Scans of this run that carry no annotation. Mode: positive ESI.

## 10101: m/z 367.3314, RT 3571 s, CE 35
{"msms": [[349.3827,100]]}

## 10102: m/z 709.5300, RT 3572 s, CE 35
{"msms": [[265.1463,54],[317.1942,27],[381.0567,100],[383.1452,20],[593.0980,25],[663.4191,18],[669.9718,30],[672.7863,19],[680.0515,23],[691.1043,17]]}

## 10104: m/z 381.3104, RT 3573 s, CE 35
{"msms": [[363.3182,60],[364.3435,100]]}

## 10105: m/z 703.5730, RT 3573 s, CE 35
{"msms": [[301.3484,14],[310.2431,18],[358.0911,28],[502.1849,37],[514.7943,10],[647.0384,36],[658.1359,39],[679.9529,18],[685.5286,100],[689.9778,48]]}

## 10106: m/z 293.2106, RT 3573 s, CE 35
{"msms": [[257.1602,5],[275.1935,100]]}

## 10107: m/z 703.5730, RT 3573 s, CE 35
{"msms": [[310.2912,14],[428.3885,9],[455.4269,45],[514.4048,9],[542.7321,12],[614.9020,23],[629.1141,29],[668.1771,20],[685.4335,83],[686.4920,100]]}

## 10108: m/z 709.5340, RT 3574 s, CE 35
{"msms": [[265.1071,34],[381.2237,100],[579.8438,42],[627.8035,37],[647.0906,31],[649.2480,30],[667.3065,88],[690.0847,33],[691.3008,60],[692.3277,84]]}

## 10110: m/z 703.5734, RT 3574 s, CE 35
{"msms": [[336.8778,8],[369.2803,13],[384.8997,9],[455.3984,13],[626.1992,10],[643.6782,13],[671.1235,24],[685.5411,100],[686.5638,67],[692.0565,11]]}

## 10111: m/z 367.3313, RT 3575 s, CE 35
{"msms": [[349.3640,100]]}

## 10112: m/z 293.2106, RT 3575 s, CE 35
{"msms": [[257.1824,5],[275.1920,100]]}

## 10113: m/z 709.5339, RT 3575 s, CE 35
{"msms": [[381.3893,100],[487.2252,50],[540.7053,35],[559.6050,30],[589.2883,44],[665.3159,34],[673.0272,27],[690.9058,32],[692.2938,25],[700.5752,52]]}

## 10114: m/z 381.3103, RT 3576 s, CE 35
{"msms": [[267.1563,9],[363.2635,5],[364.3484,43],[365.3718,100]]}

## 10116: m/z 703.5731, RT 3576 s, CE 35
{"msms": [[310.2658,26],[455.3731,64],[472.4557,16],[525.0645,20],[655.9533,14],[667.0690,34],[682.0571,27],[685.6049,100],[686.5637,48],[687.6591,26]]}

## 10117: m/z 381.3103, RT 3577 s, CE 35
{"msms": [[267.1851,8],[364.4140,47],[365.3648,100]]}

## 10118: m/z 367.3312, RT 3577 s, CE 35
{"msms": [[349.3703,100]]}

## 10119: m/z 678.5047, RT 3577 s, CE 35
{"msms": [[296.1456,32],[530.7693,48],[559.9507,38],[568.2284,51],[570.0804,51],[586.5827,32],[601.1902,35],[642.1836,77],[661.0915,61],[669.5016,100]]}

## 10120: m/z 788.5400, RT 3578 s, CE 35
{"msms": [[352.3823,5],[603.5161,100],[691.0296,6],[750.2890,5]]}

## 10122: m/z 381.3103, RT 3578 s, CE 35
{"msms": [[267.0853,4],[364.2985,100],[365.3310,74]]}

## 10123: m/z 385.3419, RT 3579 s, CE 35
{"msms": [[367.3628,100],[368.4222,4]]}

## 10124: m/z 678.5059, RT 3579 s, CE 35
{"msms": [[450.3942,83],[462.3022,18],[496.2599,18],[516.2369,22],[552.2971,17],[629.4459,27],[639.9332,20],[657.9084,16],[659.9863,100],[661.2803,49]]}

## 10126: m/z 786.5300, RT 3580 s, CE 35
{"msms": [[381.3580,10],[382.7098,7],[462.4288,14],[601.5356,100],[615.4470,10],[694.6906,7],[755.4434,7],[765.4122,17],[766.7584,8],[768.5443,7]]}

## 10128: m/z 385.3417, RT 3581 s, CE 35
{"msms": [[350.3780,7],[367.3750,100]]}

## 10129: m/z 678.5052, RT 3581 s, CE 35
{"msms": [[546.9395,8],[569.6796,9],[595.9824,100],[597.2266,18],[606.3021,7],[617.4466,12],[637.2036,14],[659.6188,17],[665.8655,8],[667.5865,13]]}

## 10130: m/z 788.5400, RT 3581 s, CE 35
{"msms": [[603.5736,100],[761.2204,10],[763.1155,12]]}

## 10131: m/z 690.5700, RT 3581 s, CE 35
{"msms": [[270.1827,100],[453.1506,73],[503.9388,52],[572.1354,54],[573.1082,61],[631.4537,52],[644.2525,37]]}

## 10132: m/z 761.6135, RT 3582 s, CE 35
{"msms": [[324.3053,72],[381.4088,100],[514.6271,54],[550.4424,70],[603.1459,60],[659.6808,48],[711.8315,52],[717.5731,92],[721.6581,48],[727.9467,89]]}

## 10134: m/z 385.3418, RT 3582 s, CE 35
{"msms": [[350.5038,5],[367.3861,100]]}

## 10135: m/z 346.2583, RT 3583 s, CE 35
{"msms": [[177.9867,69],[204.1601,19],[205.1767,31],[206.1563,29],[247.1585,26],[274.1937,23],[275.1130,32],[304.3738,100],[318.3671,33],[328.2545,27]]}

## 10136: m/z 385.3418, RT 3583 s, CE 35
{"msms": [[350.3578,6],[351.3943,5],[367.4125,72],[368.3672,100]]}

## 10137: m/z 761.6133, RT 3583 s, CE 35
{"msms": [[348.0450,35],[547.5262,39],[576.6156,62],[596.2411,29],[619.9341,67],[621.3674,61],[627.4379,55],[712.1841,100],[742.6473,37],[744.5071,100]]}

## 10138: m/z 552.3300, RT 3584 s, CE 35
{"msms": [[184.0254,15],[292.9556,5],[394.2988,18],[412.3490,81],[452.2554,38],[516.1752,16],[530.2896,14],[534.4919,100]]}

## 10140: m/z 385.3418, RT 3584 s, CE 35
{"msms": [[350.3638,5],[367.4098,50],[368.3779,100]]}

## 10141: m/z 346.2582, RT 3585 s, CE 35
{"msms": [[160.0580,20],[178.0876,46],[229.0093,20],[257.2773,21],[277.2692,19],[304.3589,49],[318.3698,40],[319.3886,30],[328.2660,100],[329.1348,62]]}

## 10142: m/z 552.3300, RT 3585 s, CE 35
{"msms": [[184.0588,12],[412.2623,46],[426.5142,5],[434.3008,12],[452.2781,61],[516.3965,10],[534.3590,100]]}

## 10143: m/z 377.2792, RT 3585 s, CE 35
{"msms": [[342.1447,5],[359.2854,100]]}

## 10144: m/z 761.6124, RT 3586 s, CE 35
{"msms": [[353.0005,55],[363.4047,35],[571.4278,41],[576.3957,100],[585.1696,41],[667.7679,61],[685.9958,60],[728.0723,47],[734.7884,40],[743.3978,44]]}

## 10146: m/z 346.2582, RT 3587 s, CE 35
{"msms": [[164.0113,51],[178.0688,100],[204.1171,35],[247.2380,60],[274.1590,39],[275.2814,57],[276.2940,83],[304.3434,98],[318.2993,81],[328.2661,97]]}

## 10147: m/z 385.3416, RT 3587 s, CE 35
{"msms": [[350.4017,6],[351.3830,5],[367.5216,77],[368.4159,100]]}

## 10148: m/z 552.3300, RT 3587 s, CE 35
{"msms": [[184.0000,19],[394.2679,14],[412.3175,77],[434.3119,7],[452.2642,58],[474.9164,4],[516.4449,18],[534.4467,100]]}

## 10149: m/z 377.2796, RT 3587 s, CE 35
{"msms": [[359.2908,100]]}

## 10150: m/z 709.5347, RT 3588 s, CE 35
{"msms": [[364.4429,24],[381.4098,48],[382.1296,92],[384.4393,30],[386.3009,47],[524.9140,67],[606.0142,66],[673.7276,78],[675.3433,25],[691.8442,100]]}

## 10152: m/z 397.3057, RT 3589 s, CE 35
{"msms": [[361.3302,58],[379.3803,100]]}

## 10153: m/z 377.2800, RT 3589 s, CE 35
{"msms": [[359.3189,100]]}

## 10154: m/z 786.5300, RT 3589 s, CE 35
{"msms": [[601.4913,100],[708.9236,22],[729.1923,11]]}

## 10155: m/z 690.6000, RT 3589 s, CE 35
{"msms": [[336.1756,24],[354.8873,59],[371.3448,34],[433.6595,32],[505.3345,54],[516.4083,30],[577.5278,47],[655.3257,24],[672.3229,43],[673.0478,100]]}

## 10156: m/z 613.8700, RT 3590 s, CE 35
{"msms": [[402.0890,20],[417.1647,27],[448.3097,14],[492.4326,27],[494.2733,42],[532.2246,34],[536.2565,21],[542.8806,24],[582.2553,29],[595.2729,100]]}

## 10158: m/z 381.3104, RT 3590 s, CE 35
{"msms": [[363.3106,100]]}

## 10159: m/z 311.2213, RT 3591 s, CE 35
{"msms": [[275.2158,27],[293.1459,100]]}

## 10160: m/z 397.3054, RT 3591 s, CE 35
{"msms": [[361.3742,67],[379.2917,100]]}

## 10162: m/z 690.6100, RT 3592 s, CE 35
{"msms": [[466.3141,19],[522.7964,20],[562.2447,15],[653.0103,83],[654.0097,18],[655.4518,27],[658.2453,36],[669.5927,17],[672.2480,65],[672.9760,100]]}

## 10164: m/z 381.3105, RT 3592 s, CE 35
{"msms": [[363.3110,100]]}

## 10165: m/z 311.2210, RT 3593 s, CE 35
{"msms": [[267.1891,4],[275.2118,18],[293.1170,100]]}

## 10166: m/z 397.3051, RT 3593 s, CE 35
{"msms": [[361.3137,83],[379.2739,100]]}

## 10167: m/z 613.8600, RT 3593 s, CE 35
{"msms": [[366.9475,100],[384.4034,34],[402.2994,33],[466.3312,29],[554.3522,37],[555.1340,33],[559.8333,26],[595.6995,76],[596.5292,37],[601.8420,52]]}

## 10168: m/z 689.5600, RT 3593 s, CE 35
{"msms": [[328.3392,20],[385.7678,30],[491.3405,32],[573.5759,24],[589.6450,83],[599.2859,15],[627.6302,64],[629.5055,17],[670.8630,100],[671.6605,30]]}

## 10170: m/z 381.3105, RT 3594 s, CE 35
{"msms": [[363.3393,100]]}

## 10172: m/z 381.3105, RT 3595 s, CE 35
{"msms": [[363.3741,100],[364.3517,58]]}

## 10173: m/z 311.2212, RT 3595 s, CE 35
{"msms": [[265.2487,4],[275.2401,20],[293.1138,100]]}

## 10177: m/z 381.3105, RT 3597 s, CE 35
{"msms": [[363.3206,61],[364.3283,100]]}

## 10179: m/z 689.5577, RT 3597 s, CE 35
{"msms": [[297.2046,52],[348.1736,47],[466.5007,40],[570.8600,36],[581.2581,41],[607.5518,33],[631.0700,100],[635.2746,56],[672.2814,63],[673.3502,38]]}

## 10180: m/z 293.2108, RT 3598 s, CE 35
{"msms": [[257.1952,5],[275.1665,100]]}

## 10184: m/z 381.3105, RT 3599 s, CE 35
{"msms": [[363.4331,52],[364.3941,100]]}

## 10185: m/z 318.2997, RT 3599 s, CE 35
{"msms": [[282.2987,10],[300.2699,100]]}

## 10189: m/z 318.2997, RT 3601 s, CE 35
{"msms": [[282.3272,8],[300.2715,100]]}

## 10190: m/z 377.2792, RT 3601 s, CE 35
{"msms": [[361.3136,100]]}

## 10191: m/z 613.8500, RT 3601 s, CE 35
{"msms": [[386.8161,22],[439.1952,22],[496.1844,71],[533.5272,19],[548.3569,28],[559.7056,32],[568.8998,48],[581.4219,18],[595.3782,100],[597.2944,30]]}

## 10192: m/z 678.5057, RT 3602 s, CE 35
{"msms": [[300.2812,73],[566.2485,100],[619.4443,95]]}

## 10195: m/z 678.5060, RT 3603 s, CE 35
{"msms": [[312.0605,22],[450.5482,60],[482.0765,22],[496.9986,43],[558.3144,55],[585.6418,26],[614.3023,58],[647.7249,49],[648.4183,59],[660.6843,100]]}

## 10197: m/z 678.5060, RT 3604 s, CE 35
{"msms": [[383.4306,29],[409.3033,28],[519.3784,38],[566.2355,26],[637.0314,68],[649.4780,50],[661.8317,25],[668.7538,80],[669.4103,48],[671.0713,100]]}

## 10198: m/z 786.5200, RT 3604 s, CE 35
{"msms": [[508.4133,9],[594.0181,11],[601.5579,100],[714.2703,21],[726.5522,6],[745.5295,8],[753.9786,9],[768.2112,20],[770.5969,8],[772.5298,10]]}

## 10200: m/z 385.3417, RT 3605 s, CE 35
{"msms": [[350.4377,5],[367.3575,100],[368.3209,5]]}

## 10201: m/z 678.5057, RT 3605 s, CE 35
{"msms": [[284.3038,32],[471.5067,31],[530.8125,61],[563.0295,48],[570.5654,40],[617.3768,53],[659.1934,82],[660.4998,100],[668.4354,45],[670.3736,29]]}

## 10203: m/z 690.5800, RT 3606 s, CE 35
{"msms": [[295.9295,25],[378.1401,21],[528.3872,22],[531.2365,32],[607.4091,22],[629.4721,57],[632.3713,49],[672.2598,59],[673.3598,100],[678.7943,28]]}

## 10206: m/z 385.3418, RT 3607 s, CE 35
{"msms": [[350.4069,7],[367.3574,100],[368.2967,5]]}

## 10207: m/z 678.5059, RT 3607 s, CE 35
{"msms": [[304.2776,36],[469.5605,48],[484.4059,31],[536.7477,39],[615.1456,61],[621.2394,26],[635.3102,25],[641.4853,29],[660.4157,100],[661.3887,52]]}

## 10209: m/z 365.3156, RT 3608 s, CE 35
{"msms": [[347.4190,100]]}

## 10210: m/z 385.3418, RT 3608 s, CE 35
{"msms": [[351.3817,5],[367.4440,53],[368.3898,100],[369.3698,5]]}

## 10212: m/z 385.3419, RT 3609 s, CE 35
{"msms": [[350.3674,6],[367.3712,100],[368.3971,5]]}

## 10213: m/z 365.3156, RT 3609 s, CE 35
{"msms": [[347.3340,100]]}

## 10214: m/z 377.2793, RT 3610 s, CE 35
{"msms": [[359.3031,100]]}

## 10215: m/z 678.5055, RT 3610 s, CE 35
{"msms": [[260.1432,62],[270.1889,28],[431.1608,35],[450.1540,24],[499.2243,47],[643.4095,100],[658.3510,44]]}

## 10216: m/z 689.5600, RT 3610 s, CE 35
{"msms": [[509.2974,71],[527.3786,49],[573.3250,22],[629.3207,51],[630.6986,24],[643.2137,24],[653.6428,22],[671.6358,100],[672.2911,75],[675.1431,79]]}

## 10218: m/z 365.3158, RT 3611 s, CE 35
{"msms": [[347.3026,100]]}

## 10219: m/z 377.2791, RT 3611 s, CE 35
{"msms": [[359.2878,100]]}

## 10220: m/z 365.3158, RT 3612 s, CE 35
{"msms": [[348.3233,100],[349.2480,5]]}

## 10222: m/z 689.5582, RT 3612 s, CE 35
{"msms": [[220.0615,17],[350.9642,21],[504.1281,8],[561.6317,8],[570.2152,14],[615.5115,8],[631.1638,10],[654.2714,10],[671.3207,100],[672.2411,17]]}

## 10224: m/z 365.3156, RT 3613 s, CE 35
{"msms": [[348.2996,100]]}

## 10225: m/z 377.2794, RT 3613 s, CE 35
{"msms": [[359.2719,100]]}

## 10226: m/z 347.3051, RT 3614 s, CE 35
{"msms": [[234.2784,9],[241.0548,5],[301.8936,6],[330.3773,100]]}

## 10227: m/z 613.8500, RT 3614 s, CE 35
{"msms": [[356.9957,28],[380.8782,26],[395.8112,23],[435.4868,22],[478.4182,38],[524.0207,30],[569.1196,17],[577.1174,35],[595.4919,100],[596.2925,34]]}

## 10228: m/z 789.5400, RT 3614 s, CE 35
{"msms": [[401.2337,5],[515.8976,5],[518.1468,6],[527.4858,5],[603.6546,20],[604.6540,100],[653.5953,5],[743.5532,8],[771.6190,5],[772.4719,12]]}

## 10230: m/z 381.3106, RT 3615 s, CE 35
{"msms": [[292.2570,6],[346.3988,13],[363.3085,100],[364.4023,29]]}

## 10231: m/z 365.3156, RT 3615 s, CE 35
{"msms": [[348.3340,100]]}

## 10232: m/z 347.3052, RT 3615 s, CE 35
{"msms": [[259.3247,7],[329.1174,4],[330.3017,100]]}

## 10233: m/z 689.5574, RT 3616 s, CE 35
{"msms": [[409.1346,50],[469.3763,66],[528.5411,91],[544.9117,92],[616.4348,48],[625.5900,49],[636.3784,100],[658.1226,54],[671.6893,66],[679.3806,89]]}

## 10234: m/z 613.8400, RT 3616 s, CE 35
{"msms": [[205.0185,31],[497.5560,54],[499.0512,31],[504.4111,45],[555.5855,37],[569.4073,46],[577.2754,37],[578.2137,100],[582.6589,88],[595.2248,87]]}

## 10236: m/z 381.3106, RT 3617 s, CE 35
{"msms": [[292.2459,5],[346.4082,11],[363.2881,100],[364.3241,27]]}

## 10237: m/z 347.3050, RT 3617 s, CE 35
{"msms": [[259.2416,16],[330.2393,100]]}

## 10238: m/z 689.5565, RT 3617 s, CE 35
{"msms": [[436.2894,31],[491.3985,39],[527.3149,37],[529.1054,34],[529.7216,42],[570.2175,49],[612.3886,60],[671.7598,38],[672.6940,100],[673.6958,28]]}

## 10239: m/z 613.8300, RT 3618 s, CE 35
{"msms": [[229.2437,18],[280.2101,15],[334.2783,14],[358.9556,16],[439.1760,12],[522.6098,100],[552.6692,18],[580.4594,13],[595.2679,14],[596.5512,34]]}

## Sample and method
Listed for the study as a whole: food metagenome, blank sample
Mass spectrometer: LTQ-FT (Thermo Fisher Scientific)
This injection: organism: food metagenome; food: Bread
Study: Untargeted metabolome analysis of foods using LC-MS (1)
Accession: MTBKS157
